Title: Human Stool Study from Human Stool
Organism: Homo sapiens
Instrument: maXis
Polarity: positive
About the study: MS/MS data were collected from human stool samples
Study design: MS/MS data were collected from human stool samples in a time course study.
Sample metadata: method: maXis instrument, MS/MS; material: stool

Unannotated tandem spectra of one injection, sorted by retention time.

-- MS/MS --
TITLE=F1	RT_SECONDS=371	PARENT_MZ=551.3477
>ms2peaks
122.094 3
126.089 4
136.109 2
166.083 3
180.098 3
299.169 9
300.176 22
301.184 59
302.187 13
303.187 2
425.257 4
426.266 100
427.269 31
428.272 5
549.333 4
551.348 48

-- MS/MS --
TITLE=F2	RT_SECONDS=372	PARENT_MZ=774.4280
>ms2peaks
107.079 11
114.114 11
120.080 11
126.090 15
155.065 23
157.076 13
166.083 16
180.098 27
193.132 11
293.185 15
346.174 12
351.189 13
357.169 100
358.174 18
361.205 12
440.691 11
448.137 13
455.947 14
469.159 18
470.257 20
471.242 17
482.249 32
482.294 16
487.936 13
500.140 16
545.812 14
577.598 11
581.834 12
595.352 13
610.270 13
647.406 13
649.347 55
650.341 41
651.365 15
665.706 12
774.426 83

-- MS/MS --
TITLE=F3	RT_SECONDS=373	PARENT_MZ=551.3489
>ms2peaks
126.089 4
150.090 2
166.082 3
178.081 2
180.098 5
299.169 8
300.176 14
301.185 55
302.189 11
303.161 3
425.262 3
426.267 100
427.270 27
428.272 3
549.333 3
551.348 53

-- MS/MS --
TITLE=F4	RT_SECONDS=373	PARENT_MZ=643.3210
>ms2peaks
126.087 29
148.074 30
150.087 41
166.083 34
168.097 52
180.100 75
192.090 28
194.117 27
207.079 26
209.127 27
233.163 29
273.158 36
275.171 72
276.083 27
277.167 31
289.110 36
291.161 67
292.166 41
293.179 37
303.168 35
305.107 28
307.120 39
331.162 30
332.119 26
337.142 26
355.107 28
377.142 27
415.167 31
432.205 66
463.243 30
468.227 27
482.227 27
500.232 63
516.227 26
518.232 49
643.313 100

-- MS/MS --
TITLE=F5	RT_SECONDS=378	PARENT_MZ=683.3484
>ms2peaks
126.087 20
168.096 20
180.097 17
194.113 43
204.097 29
205.099 10
220.092 24
222.104 10
232.091 14
239.130 9
250.101 15
264.098 9
266.097 100
267.098 20
273.145 9
291.150 11
293.175 12
303.166 46
303.203 10
304.170 17
317.186 9
319.196 23
329.174 10
338.174 10
344.162 11
375.198 10
391.181 15
392.176 9
444.203 10
470.261 12
493.210 13
556.247 9
595.342 13
596.330 14
663.327 9
681.399 9

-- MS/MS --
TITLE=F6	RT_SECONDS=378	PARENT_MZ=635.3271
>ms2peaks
126.092 9
138.092 5
148.067 12
168.091 6
180.095 11
182.072 6
192.001 5
202.078 16
204.058 14
206.073 15
207.077 6
213.078 4
213.118 6
246.131 5
268.040 5
283.164 5
293.218 5
300.137 5
310.053 7
315.161 5
321.133 5
327.160 18
328.165 7
329.136 7
331.156 100
332.154 18
333.152 4
343.067 5
345.137 12
347.158 8
391.230 5
417.292 5
482.680 5
497.214 5
508.145 9
635.318 14

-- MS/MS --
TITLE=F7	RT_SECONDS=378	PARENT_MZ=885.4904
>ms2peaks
143.068 9
155.065 11
173.082 12
180.096 8
199.091 8
246.072 7
253.115 8
275.169 6
293.119 6
303.162 7
305.178 8
323.245 7
343.158 26
344.157 6
456.249 6
466.214 11
467.226 8
468.237 23
469.249 9
470.245 9
489.162 7
552.174 7
581.310 10
588.209 6
591.307 18
592.304 10
593.315 17
594.315 14
595.316 7
635.328 11
758.389 8
760.405 16
761.413 24
882.461 8
883.481 26
885.497 100

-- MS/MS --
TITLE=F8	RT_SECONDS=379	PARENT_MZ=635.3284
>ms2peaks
107.046 7
130.064 7
148.073 9
155.069 8
156.035 6
166.085 9
168.099 19
180.099 39
181.092 6
194.114 7
202.079 33
204.057 12
206.072 19
251.155 7
256.056 7
275.139 7
293.179 10
327.159 10
329.133 6
331.076 9
331.157 100
332.157 28
343.158 17
344.406 6
347.161 13
352.091 6
359.157 7
425.933 8
436.207 9
465.213 7
465.822 7
508.146 8
588.297 8
620.255 7
633.289 8
635.335 15

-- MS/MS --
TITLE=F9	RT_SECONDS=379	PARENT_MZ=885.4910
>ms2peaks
111.037 11
155.070 13
173.080 12
180.098 15
190.081 14
201.136 9
219.074 8
222.104 10
271.148 9
343.160 48
344.164 9
452.220 9
454.216 10
456.236 11
466.225 12
468.238 57
469.245 30
513.425 9
590.279 14
591.304 35
592.313 13
592.939 9
593.317 28
594.320 18
595.331 11
596.344 11
634.326 14
636.332 11
758.397 15
759.390 9
760.416 37
761.415 29
762.401 10
882.496 11
883.475 33
885.497 100

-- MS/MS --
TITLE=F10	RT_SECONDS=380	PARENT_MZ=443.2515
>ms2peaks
107.087 12
108.093 12
126.091 34
133.062 10
150.089 34
159.109 17
168.099 27
172.114 10
177.120 11
180.101 14
205.089 11
220.143 12
221.114 10
225.051 10
226.108 10
227.136 14
234.124 12
259.136 15
260.085 13
287.133 15
294.026 11
298.160 13
305.117 10
317.181 12
325.146 15
326.157 13
328.132 11
331.163 14
341.127 12
343.161 100
343.209 12
344.161 36
353.219 13
360.100 10
390.271 12
408.225 18

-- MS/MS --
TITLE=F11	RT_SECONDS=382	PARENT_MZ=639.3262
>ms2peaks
126.089 3
148.069 2
166.080 3
168.062 6
168.099 2
180.099 100
181.057 2
181.101 19
206.071 2
214.047 3
221.123 2
249.115 2
275.170 3
288.140 3
291.172 2
305.177 4
306.178 3
328.164 3
329.148 3
331.156 4
335.155 3
345.178 6
347.153 35
347.229 3
348.156 8
349.153 2
357.132 3
429.177 3
448.736 2
470.252 8
471.263 3
482.222 2
502.218 2
537.163 2
637.300 3
637.428 2

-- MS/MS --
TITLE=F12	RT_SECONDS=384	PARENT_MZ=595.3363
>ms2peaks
159.076 6
166.084 8
168.099 12
180.097 19
189.071 6
273.227 7
276.248 7
293.181 9
301.145 8
313.142 7
314.292 7
322.180 11
335.234 9
337.136 7
341.295 7
343.162 13
344.164 18
345.174 81
346.174 13
347.147 7
349.137 7
359.097 8
371.129 8
436.212 7
453.195 7
466.204 10
469.224 9
470.253 100
471.259 42
472.233 8
472.266 11
512.327 11
513.325 18
531.046 8
593.325 12
595.335 69

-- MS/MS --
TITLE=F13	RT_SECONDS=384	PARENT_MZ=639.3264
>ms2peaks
126.089 5
148.073 6
152.067 3
163.032 6
166.085 6
168.063 8
168.102 3
171.137 3
178.081 3
180.098 100
181.102 6
203.084 5
207.054 4
232.098 6
260.130 3
303.130 3
303.169 7
305.176 10
307.150 3
308.164 3
313.274 3
331.157 4
344.164 4
345.130 3
347.154 40
348.155 10
352.146 3
352.218 3
353.147 4
365.943 3
429.154 3
431.169 4
470.257 11
471.262 5
484.239 3
516.224 4

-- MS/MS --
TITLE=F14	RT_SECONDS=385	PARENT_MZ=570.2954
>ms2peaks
50.041 11
123.050 12
123.077 13
136.111 12
149.095 24
161.129 19
164.107 17
168.098 17
179.103 12
180.097 19
192.107 12
193.130 13
202.053 11
210.107 15
224.127 12
246.118 11
273.217 29
274.227 17
278.115 16
284.085 13
319.199 11
341.162 12
343.142 14
345.184 12
383.288 20
392.922 14
409.138 11
412.307 26
413.312 13
425.276 14
428.155 12
430.323 100
431.322 23
490.346 48
491.340 33
511.267 12

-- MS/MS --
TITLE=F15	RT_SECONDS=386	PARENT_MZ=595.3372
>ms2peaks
108.079 9
126.086 9
133.077 10
166.084 8
168.097 7
180.096 23
235.111 8
255.210 7
285.149 11
293.180 7
301.149 16
303.166 18
305.297 9
339.198 7
343.152 10
344.167 21
345.172 100
346.176 27
358.088 9
363.129 7
372.179 9
389.098 11
405.668 7
414.940 7
448.175 7
470.254 100
471.253 18
472.232 12
473.280 7
512.321 12
531.309 7
536.295 9
577.274 8
593.281 8
593.327 13
595.337 74

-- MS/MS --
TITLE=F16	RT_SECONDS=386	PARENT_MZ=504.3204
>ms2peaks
56.045 12
107.048 12
123.112 12
133.059 17
139.046 15
145.095 16
149.132 13
161.127 30
162.132 19
168.098 16
179.066 19
179.087 17
184.074 15
196.093 15
204.070 12
216.989 13
239.143 15
241.157 17
255.208 28
256.224 12
261.115 13
273.216 100
274.222 23
285.105 16
299.130 14
308.115 12
415.268 14
426.284 16
427.286 13
444.304 75
444.368 18
445.297 25
458.208 15
484.307 14
502.319 18
504.318 32

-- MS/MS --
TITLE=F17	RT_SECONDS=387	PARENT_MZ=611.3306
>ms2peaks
108.078 5
109.092 3
121.088 3
126.085 4
148.072 4
150.088 34
151.093 6
152.097 4
166.083 15
167.086 3
168.097 100
169.102 8
173.137 2
180.097 32
181.102 7
182.077 3
232.149 3
233.159 5
234.165 3
235.093 3
273.154 4
273.210 3
275.169 43
276.174 7
277.151 3
291.158 5
293.180 64
294.182 22
295.183 5
301.149 3
305.142 4
319.164 3
350.198 3
383.123 3
474.220 3
478.663 3

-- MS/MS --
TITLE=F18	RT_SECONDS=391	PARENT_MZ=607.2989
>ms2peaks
108.077 12
130.070 7
138.087 18
148.072 19
150.089 44
166.083 43
167.031 8
168.098 100
169.099 10
170.003 7
180.099 51
181.105 11
191.093 7
194.080 15
225.976 7
233.161 16
273.153 14
274.882 7
275.170 46
277.160 11
287.137 10
288.133 16
291.166 22
293.083 9
293.180 99
301.147 99
302.153 23
305.143 13
314.102 8
319.165 9
337.100 7
347.175 10
360.149 8
459.218 7
560.167 11
605.340 8

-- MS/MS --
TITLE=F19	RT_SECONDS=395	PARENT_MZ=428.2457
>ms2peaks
95.087 11
108.083 11
133.081 10
136.109 100
137.112 20
139.000 10
140.101 23
148.045 10
151.111 10
154.121 18
156.069 10
161.133 15
166.084 14
168.057 16
173.127 13
176.024 10
180.098 19
199.095 15
205.122 12
217.088 15
219.100 11
241.146 13
253.106 10
259.174 33
274.219 11
285.176 11
302.131 10
303.165 26
304.165 15
345.165 13
346.181 10
395.286 11
412.311 15
413.315 11
425.125 11
426.285 14

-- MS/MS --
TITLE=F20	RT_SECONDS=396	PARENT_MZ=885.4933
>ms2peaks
136.070 9
155.069 21
168.101 13
180.099 11
199.095 13
289.153 9
293.143 12
293.181 11
301.149 21
343.159 40
344.164 18
345.144 10
361.104 12
369.194 9
397.027 13
428.250 11
468.233 30
469.235 13
470.237 10
472.192 10
524.130 9
556.753 10
593.319 100
594.323 29
595.329 25
595.469 9
596.342 10
597.488 10
598.636 9
672.133 10
727.306 10
760.410 29
761.419 23
882.467 10
883.467 17
885.496 31

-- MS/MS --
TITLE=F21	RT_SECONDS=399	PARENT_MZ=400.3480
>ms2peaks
90.937 4
91.055 4
94.030 3
105.062 5
107.088 8
110.066 4
121.097 4
133.102 4
138.073 3
146.059 3
168.099 8
170.104 4
174.129 3
177.099 4
180.099 24
181.098 4
189.118 4
193.094 4
198.137 5
200.154 4
224.104 5
236.171 4
256.091 5
295.159 5
301.201 4
305.082 4
323.074 4
343.196 5
345.107 4
351.160 4
387.676 3
388.212 8
389.218 5
398.209 4
398.332 59
400.348 100

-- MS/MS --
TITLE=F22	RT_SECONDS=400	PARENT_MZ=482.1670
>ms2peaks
132.011 7
152.061 7
168.005 7
180.097 7
184.070 25
201.077 8
203.094 8
216.109 7
217.096 8
230.102 9
242.110 6
253.188 9
256.124 10
257.224 6
258.136 51
258.178 7
259.134 15
270.133 31
271.145 6
272.151 15
273.153 7
282.138 9
283.134 9
286.279 7
300.144 23
323.282 6
325.086 7
344.161 11
359.205 6
376.135 7
378.124 12
404.191 17
405.201 10
422.155 8
426.142 8
482.165 100

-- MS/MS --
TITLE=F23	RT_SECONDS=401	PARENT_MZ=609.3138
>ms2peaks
138.110 17
148.083 18
164.070 21
168.098 54
169.092 17
180.098 100
181.103 26
194.114 20
220.088 16
258.965 14
275.169 17
287.131 33
288.139 16
293.175 38
294.171 18
301.148 87
302.154 26
303.147 18
303.168 16
304.158 18
305.150 43
319.155 17
331.165 18
359.142 16
361.167 17
426.226 16
443.210 16
466.219 15
468.231 16
470.262 18
483.202 22
484.233 52
485.229 15
486.250 29
590.309 14
607.359 14

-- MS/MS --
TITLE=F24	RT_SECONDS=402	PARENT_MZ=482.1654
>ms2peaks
110.072 8
138.085 5
149.096 5
149.127 5
180.094 12
184.066 14
189.077 12
201.077 5
210.100 5
216.087 6
244.117 9
256.120 9
258.135 42
259.135 7
268.120 6
270.136 30
271.138 10
272.148 16
273.152 8
282.135 9
283.139 5
300.144 40
301.143 6
314.161 10
323.164 5
336.102 5
365.310 8
367.167 5
378.120 11
404.186 13
405.190 8
422.140 5
446.152 5
464.155 7
479.293 6
482.165 100

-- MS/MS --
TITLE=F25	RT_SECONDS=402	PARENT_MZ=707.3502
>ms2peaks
139.112 19
143.103 21
150.089 32
168.095 23
177.076 16
180.099 19
192.113 17
259.140 16
290.099 23
290.166 16
315.075 20
326.122 16
327.135 18
344.180 25
393.174 19
412.206 17
417.193 23
439.183 17
440.254 16
457.176 29
457.201 19
465.333 16
470.252 32
508.670 16
522.251 24
523.808 19
527.146 17
536.177 18
580.266 16
582.266 54
583.292 29
594.332 19
595.337 46
667.256 18
689.360 20
707.347 100

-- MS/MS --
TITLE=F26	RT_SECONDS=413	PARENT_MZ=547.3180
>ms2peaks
111.050 3
120.079 4
136.079 4
151.111 3
153.099 3
162.092 3
208.243 3
237.140 4
245.160 5
249.068 3
255.143 31
256.147 3
271.138 3
272.151 3
285.126 3
298.223 3
343.190 3
348.211 3
349.208 3
362.216 7
363.222 4
382.671 3
396.140 3
421.237 5
422.236 100
422.312 4
423.241 24
423.333 3
424.243 5
425.257 4
503.328 3
529.314 3
531.237 3
545.303 4
545.342 4
547.319 28

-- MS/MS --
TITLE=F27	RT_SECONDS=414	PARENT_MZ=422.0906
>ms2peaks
101.938 6
110.057 7
110.939 5
124.033 7
136.115 6
145.096 6
165.119 6
166.078 5
166.817 6
169.099 8
180.099 12
185.096 6
200.145 10
207.100 10
213.151 9
222.070 5
223.147 5
230.033 8
243.131 5
255.149 8
258.025 26
259.030 12
286.022 100
287.028 26
288.017 53
295.134 7
296.145 6
317.943 6
318.044 20
319.048 11
321.028 8
324.251 5
356.278 5
376.044 7
378.054 9
422.091 10

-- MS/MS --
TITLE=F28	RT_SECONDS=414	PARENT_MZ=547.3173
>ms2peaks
125.058 2
126.087 4
163.077 2
166.078 3
180.100 3
181.050 2
212.120 3
223.161 2
227.155 2
230.110 3
230.260 3
240.161 2
243.146 3
255.145 35
256.145 11
271.141 4
285.156 3
293.688 2
297.149 3
313.106 4
332.046 2
334.185 3
348.200 6
353.667 3
362.211 4
379.273 2
403.261 3
420.218 3
422.235 100
423.238 30
424.241 7
425.254 2
492.258 2
545.315 3
545.341 3
547.317 25

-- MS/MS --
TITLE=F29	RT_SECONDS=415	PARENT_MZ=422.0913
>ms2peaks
93.044 4
93.067 4
103.051 4
119.082 7
121.104 4
129.976 4
130.062 10
152.889 4
165.827 4
177.128 4
180.100 9
192.134 4
195.074 4
199.145 5
203.083 4
251.099 4
258.026 23
260.025 7
286.020 100
286.070 6
287.022 33
288.017 37
288.062 4
289.017 4
313.063 4
314.043 4
318.049 8
320.045 6
333.203 4
350.151 4
356.364 4
378.042 5
378.131 4
402.175 4
419.313 4
422.097 4

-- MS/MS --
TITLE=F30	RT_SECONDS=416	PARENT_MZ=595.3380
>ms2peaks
126.087 8
147.111 5
152.065 6
153.013 6
160.075 5
164.063 7
166.083 14
167.088 9
178.081 8
180.098 34
181.106 13
267.105 6
271.096 6
301.141 9
303.162 15
311.139 10
339.173 7
344.171 11
345.175 44
345.229 8
346.183 13
387.078 8
438.204 6
445.134 6
452.157 7
470.254 100
470.326 6
471.255 35
472.268 6
524.219 6
532.287 7
535.267 6
577.331 6
593.326 13
593.339 10
595.338 64
